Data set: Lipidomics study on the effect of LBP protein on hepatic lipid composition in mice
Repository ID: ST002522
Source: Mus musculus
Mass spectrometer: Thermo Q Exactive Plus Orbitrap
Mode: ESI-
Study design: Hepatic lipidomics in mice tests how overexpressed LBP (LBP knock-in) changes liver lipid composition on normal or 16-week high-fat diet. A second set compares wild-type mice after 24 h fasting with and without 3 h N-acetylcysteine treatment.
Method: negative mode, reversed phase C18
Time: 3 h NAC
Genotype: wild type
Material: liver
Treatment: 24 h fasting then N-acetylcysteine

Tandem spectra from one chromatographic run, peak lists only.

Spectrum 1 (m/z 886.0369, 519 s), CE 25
mz_values = [78.9579, 96.9683, 122.0392, 152.9950, 223.0005, 226.7843, 241.0117, 241.0329, 242.0143, 259.0226, 259.2425, 283.2275, 283.2642, 284.2677, 297.0380, 301.2169, 303.2328, 304.2361, 315.0501, 419.2574, 420.2595, 437.2673, 439.2271, 440.2321, 581.3106, 582.3141, 599.3231, 600.3229, 601.2767, 602.2806]
intensity_values = [15, 3, 2, 31, 18, 4, 94, 2, 4, 7, 9, 3, 100, 15, 15, 4, 99, 18, 4, 43, 8, 3, 5, 2, 47, 14, 12, 4, 7, 3]

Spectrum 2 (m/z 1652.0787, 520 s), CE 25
mz_values = [78.9580, 98.5056, 98.6167, 107.9310, 128.7377, 152.9952, 223.0018, 229.9641, 241.0117, 242.0150, 243.0166, 259.0238, 259.2433, 283.2646, 284.2678, 285.2715, 297.0380, 303.2332, 304.2361, 305.2386, 419.2543, 420.2620, 421.2603, 581.3146, 582.3121, 583.3173, 682.6917, 728.3159, 885.5497, 886.5538, 886.7557, 887.5565, 888.5606, 965.9296, 1301.6661, 1603.5726]
intensity_values = [6, 3, 5, 1, 2, 7, 4, 1, 23, 4, 2, 2, 2, 17, 10, 4, 3, 16, 10, 3, 8, 7, 2, 5, 6, 3, 2, 2, 35, 88, 2, 100, 45, 2, 2, 2]

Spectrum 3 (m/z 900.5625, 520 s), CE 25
mz_values = [82.0557, 100.0618, 122.0005, 140.0105, 152.9946, 196.0391, 213.2463, 255.0277, 255.2328, 259.2430, 283.2633, 301.2240, 303.2328, 303.2651, 304.2359, 391.2250, 434.2664, 439.2242, 452.2773, 738.3604, 738.5089, 780.5166, 793.1492, 810.5189, 900.5632]
intensity_values = [3, 2, 2, 3, 7, 3, 2, 4, 35, 6, 3, 2, 100, 1, 2, 6, 4, 2, 10, 4, 73, 3, 2, 2, 76]

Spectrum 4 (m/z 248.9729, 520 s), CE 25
mz_values = [248.9729, 249.0330, 249.1151, 249.1494]
intensity_values = [100, 1, 1, 1]

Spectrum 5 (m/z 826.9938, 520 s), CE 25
mz_values = [168.0423, 205.1956, 224.0682, 255.2327, 256.2363, 259.2427, 303.2327, 304.2363, 462.2976, 480.3093, 481.3132, 766.5394, 767.5428]
intensity_values = [2, 1, 2, 40, 4, 6, 100, 13, 1, 9, 1, 38, 17]

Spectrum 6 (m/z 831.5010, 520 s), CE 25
mz_values = [83.9820, 98.9587, 140.0109, 196.0382, 255.2332, 256.2363, 257.2392, 283.2431, 284.2470, 301.2100, 303.2329, 304.2343, 305.2397, 306.2421, 327.2327, 328.2362, 342.0905, 452.2771, 453.2841, 763.5136, 769.5557, 770.5510, 771.5536]
intensity_values = [3, 4, 6, 6, 54, 37, 9, 19, 16, 9, 13, 22, 24, 14, 57, 54, 5, 7, 6, 100, 6, 7, 30]

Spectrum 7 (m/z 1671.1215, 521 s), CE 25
mz_values = [126.2275, 130.4352, 143.5961, 152.9951, 166.9871, 241.0119, 283.2643, 284.2669, 303.2337, 304.2382, 332.9834, 419.2578, 581.3049, 583.3168, 722.5969, 885.5511, 886.5526, 887.5574, 888.5620, 889.5684, 965.7083]
intensity_values = [7, 8, 7, 13, 6, 31, 21, 12, 15, 12, 6, 10, 7, 6, 8, 68, 69, 100, 95, 21, 7]

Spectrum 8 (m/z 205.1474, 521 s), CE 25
mz_values = [113.0234, 131.0338, 161.0594, 161.0954]
intensity_values = [100, 49, 47, 22]

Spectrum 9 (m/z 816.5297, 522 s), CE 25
mz_values = [98.0706, 168.0422, 224.0697, 229.1976, 233.9120, 249.1151, 255.2333, 279.2325, 281.2487, 283.2436, 301.2127, 301.2463, 303.2327, 327.2330, 462.2958, 480.3112, 483.0163, 506.3235, 766.5386]
intensity_values = [5, 11, 8, 8, 5, 5, 33, 7, 54, 31, 19, 5, 100, 63, 6, 10, 5, 13, 63]

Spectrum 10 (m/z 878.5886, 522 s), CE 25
mz_values = [75.8992, 96.9589, 127.9879, 198.8119, 279.2327, 281.2487, 282.2528, 283.2443, 284.2441, 301.2255, 307.0315, 327.2325, 328.2353, 329.2464, 331.2633, 343.0417, 463.6958, 818.4099, 818.5695]
intensity_values = [5, 10, 6, 5, 74, 24, 12, 11, 8, 19, 5, 20, 16, 16, 75, 6, 6, 8, 100]

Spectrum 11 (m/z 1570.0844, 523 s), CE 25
mz_values = [78.9579, 81.8061, 84.7224, 140.0108, 190.6219, 196.0377, 229.1961, 249.1857, 255.2329, 281.2489, 283.2431, 301.2253, 327.2330, 434.2678, 452.2784, 478.2953, 506.2679, 762.5084, 763.5100, 788.5244]
intensity_values = [3, 1, 4, 6, 1, 3, 5, 1, 60, 9, 36, 2, 100, 3, 17, 2, 1, 100, 2, 15]

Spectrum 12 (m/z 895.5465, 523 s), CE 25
mz_values = [88.0031, 112.9847, 113.9884, 135.1312, 233.2637, 242.7254, 255.2328, 256.2354, 301.2155, 327.2330, 328.2388, 763.5068, 895.5594]
intensity_values = [9, 100, 5, 4, 4, 4, 10, 5, 14, 13, 8, 11, 21]

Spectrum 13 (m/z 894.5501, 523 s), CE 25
mz_values = [87.0076, 100.9596, 112.9847, 255.2325, 283.2422, 301.2119, 303.2316, 327.2347, 392.8373, 762.5046, 894.5567]
intensity_values = [4, 2, 100, 8, 7, 6, 2, 16, 2, 12, 14]

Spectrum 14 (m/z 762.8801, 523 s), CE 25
mz_values = [78.9579, 107.0854, 140.0108, 177.1640, 191.1806, 196.0374, 229.1961, 249.1855, 255.2330, 256.2365, 283.2068, 283.2432, 284.2472, 301.2192, 327.2329, 328.2365, 434.2672, 452.2784, 453.2827]
intensity_values = [2, 1, 9, 2, 1, 6, 7, 2, 90, 7, 1, 42, 5, 2, 100, 11, 3, 19, 2]

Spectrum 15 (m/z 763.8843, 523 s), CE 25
mz_values = [78.9576, 140.0109, 177.1640, 191.1795, 196.0379, 197.0405, 229.1958, 230.1998, 249.1864, 255.2328, 256.2363, 256.2672, 257.2385, 283.2431, 284.2465, 285.2516, 301.2361, 327.2329, 327.2988, 328.2363, 329.2397, 434.2699, 435.2720, 452.2776, 453.2811, 525.2844]
intensity_values = [4, 12, 1, 1, 8, 2, 7, 5, 2, 96, 62, 2, 3, 42, 40, 2, 3, 93, 2, 100, 4, 3, 3, 18, 20, 1]

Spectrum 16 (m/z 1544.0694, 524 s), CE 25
mz_values = [78.9578, 84.7223, 140.0109, 190.6206, 196.0374, 229.1961, 255.2327, 283.2430, 327.2327, 434.2685, 452.2784, 506.2647, 762.5078]
intensity_values = [2, 4, 4, 1, 3, 4, 54, 28, 79, 3, 15, 1, 100]

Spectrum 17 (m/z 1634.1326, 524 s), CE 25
mz_values = [78.9577, 85.1704, 85.2821, 88.1728, 152.9939, 168.0424, 205.1958, 224.0691, 255.2326, 256.2362, 259.2432, 281.2484, 282.2513, 301.2361, 303.2330, 304.2365, 304.2765, 329.2476, 330.2516, 462.2973, 480.3081, 481.3138, 506.3257, 507.3311, 739.5093, 766.5408, 767.5434, 792.5560, 793.5590, 826.5573, 827.5564, 853.5650, 870.5491, 871.5507, 885.5521, 886.5488]
intensity_values = [2, 1, 2, 2, 1, 3, 1, 2, 23, 4, 7, 18, 4, 2, 100, 29, 2, 6, 2, 1, 5, 3, 4, 1, 2, 36, 30, 35, 40, 3, 1, 1, 3, 4, 3, 5]

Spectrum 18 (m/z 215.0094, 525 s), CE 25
mz_values = [214.9600, 215.0094, 215.1274]
intensity_values = [1, 100, 1]

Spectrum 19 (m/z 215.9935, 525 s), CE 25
mz_values = [144.0079, 215.9932]
intensity_values = [2, 100]

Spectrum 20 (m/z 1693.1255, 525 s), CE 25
mz_values = [78.9578, 91.7757, 98.3935, 152.9949, 221.3836, 223.0006, 241.0118, 259.0217, 283.2644, 301.2370, 303.2335, 419.2580, 581.3112, 599.3147, 885.5511, 886.5548, 1603.2904, 1623.6852]
intensity_values = [3, 1, 3, 4, 1, 2, 13, 1, 14, 6, 12, 7, 7, 1, 100, 2, 1, 1]

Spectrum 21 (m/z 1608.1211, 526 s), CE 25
mz_values = [85.1707, 95.2819, 98.2702, 142.8818, 178.7134, 191.6307, 255.2327, 259.2433, 281.2493, 283.2443, 301.2226, 303.2330, 323.5496, 327.2347, 478.3011, 480.3073, 766.5398, 766.7014, 767.5422, 788.5274, 826.5630, 1054.4866, 1063.8942, 1396.0916]
intensity_values = [3, 2, 2, 1, 1, 2, 28, 5, 6, 4, 7, 85, 1, 9, 2, 8, 100, 2, 3, 12, 4, 2, 2, 2]

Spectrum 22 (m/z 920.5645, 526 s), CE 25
mz_values = [86.1200, 112.9846, 281.2498, 283.2432, 301.2141, 303.2324, 327.2347, 788.5264, 920.5734]
intensity_values = [3, 100, 6, 3, 8, 5, 8, 8, 11]

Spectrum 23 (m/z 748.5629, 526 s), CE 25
mz_values = [78.9579, 152.9950, 171.0058, 187.1245, 227.0330, 255.2328, 256.2361, 281.2485, 282.2519, 301.2132, 391.2251, 392.2292, 465.2653, 466.2650, 483.2730, 484.2776, 492.2809, 688.5482]
intensity_values = [2, 14, 4, 2, 1, 37, 24, 100, 80, 2, 4, 3, 2, 2, 3, 4, 1, 4]

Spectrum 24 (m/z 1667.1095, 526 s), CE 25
mz_values = [77.0621, 78.9581, 82.6257, 98.3937, 98.4004, 152.9950, 156.0704, 168.0529, 221.3827, 222.9718, 223.0005, 241.0120, 283.2639, 301.2336, 303.2331, 419.2568, 528.3248, 581.3127, 599.3140, 719.6617, 885.5505, 885.7062]
intensity_values = [1, 3, 1, 4, 2, 3, 1, 1, 1, 1, 2, 13, 12, 4, 11, 7, 1, 7, 2, 1, 100, 1]

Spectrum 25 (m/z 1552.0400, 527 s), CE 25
mz_values = [78.9579, 84.7228, 84.8342, 87.7247, 140.0109, 177.1644, 196.0371, 229.1960, 230.1994, 255.2328, 256.2362, 281.2130, 281.2486, 282.2518, 283.2064, 283.2431, 284.2467, 297.2217, 301.2252, 327.2328, 328.1910, 328.2362, 434.2676, 452.2794, 453.2799, 460.2848, 478.2934, 479.2975, 506.2692, 762.5085, 762.6669, 763.5112, 788.3550, 788.5241, 789.5273, 789.6948]
intensity_values = [3, 1, 1, 1, 7, 1, 4, 5, 2, 33, 7, 1, 40, 9, 1, 36, 11, 1, 5, 100, 1, 34, 1, 9, 2, 2, 11, 4, 1, 37, 1, 35, 1, 37, 41, 1]

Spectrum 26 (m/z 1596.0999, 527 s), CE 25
mz_values = [78.9580, 81.8065, 87.6128, 140.0108, 196.0370, 197.1264, 229.1962, 281.2486, 282.2525, 283.2430, 301.2206, 327.2328, 328.2354, 460.2831, 478.2932, 506.2639, 524.2777, 762.5123, 788.5240, 789.5309]
intensity_values = [4, 1, 4, 5, 3, 1, 5, 60, 1, 31, 2, 88, 2, 3, 16, 1, 1, 1, 100, 4]

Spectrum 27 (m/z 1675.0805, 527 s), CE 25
mz_values = [78.6711, 78.9579, 87.6554, 98.2706, 98.3940, 98.5054, 98.5119, 112.0255, 121.2020, 126.2248, 152.9951, 221.3835, 223.0020, 226.8128, 241.0115, 277.7159, 283.2639, 284.2670, 297.0380, 297.3502, 301.2049, 301.2472, 303.2332, 304.2378, 419.2549, 420.2601, 565.1222, 581.3077, 582.3141, 726.4198, 885.5510, 886.3516, 886.5532, 887.8707, 892.1398, 1212.0521]
intensity_values = [2, 4, 2, 2, 4, 4, 2, 2, 2, 2, 6, 2, 4, 2, 20, 2, 17, 3, 4, 2, 7, 3, 19, 4, 9, 3, 2, 9, 4, 2, 98, 4, 100, 2, 2, 2]

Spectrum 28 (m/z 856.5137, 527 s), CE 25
mz_values = [99.0077, 140.0108, 196.0384, 229.1969, 249.1848, 281.2488, 282.2516, 283.2425, 303.2330, 304.2361, 305.2403, 306.2428, 327.2326, 327.2771, 348.0988, 478.2941, 788.3560, 788.5235, 796.5684, 856.5211]
intensity_values = [6, 6, 4, 5, 3, 67, 6, 37, 13, 16, 15, 6, 100, 4, 3, 21, 3, 96, 24, 8]

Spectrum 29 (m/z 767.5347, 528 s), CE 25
mz_values = [75.0077, 78.9580, 85.0282, 110.9483, 113.0231, 157.0137, 168.0426, 175.0240, 178.1466, 191.8780, 205.1948, 218.1958, 224.0690, 255.2329, 256.2361, 259.2433, 260.2464, 279.2324, 301.2108, 303.2329, 304.2363, 304.2768, 340.3546, 383.0883, 480.3106, 481.3107, 486.8116, 505.3026, 529.3083, 767.5359]
intensity_values = [5, 2, 1, 1, 3, 1, 4, 2, 1, 2, 2, 1, 3, 62, 25, 5, 5, 11, 4, 89, 67, 2, 1, 1, 7, 6, 1, 5, 1, 100]

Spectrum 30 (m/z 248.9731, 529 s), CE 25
mz_values = [248.9730, 249.0352, 249.1495]
intensity_values = [100, 1, 1]
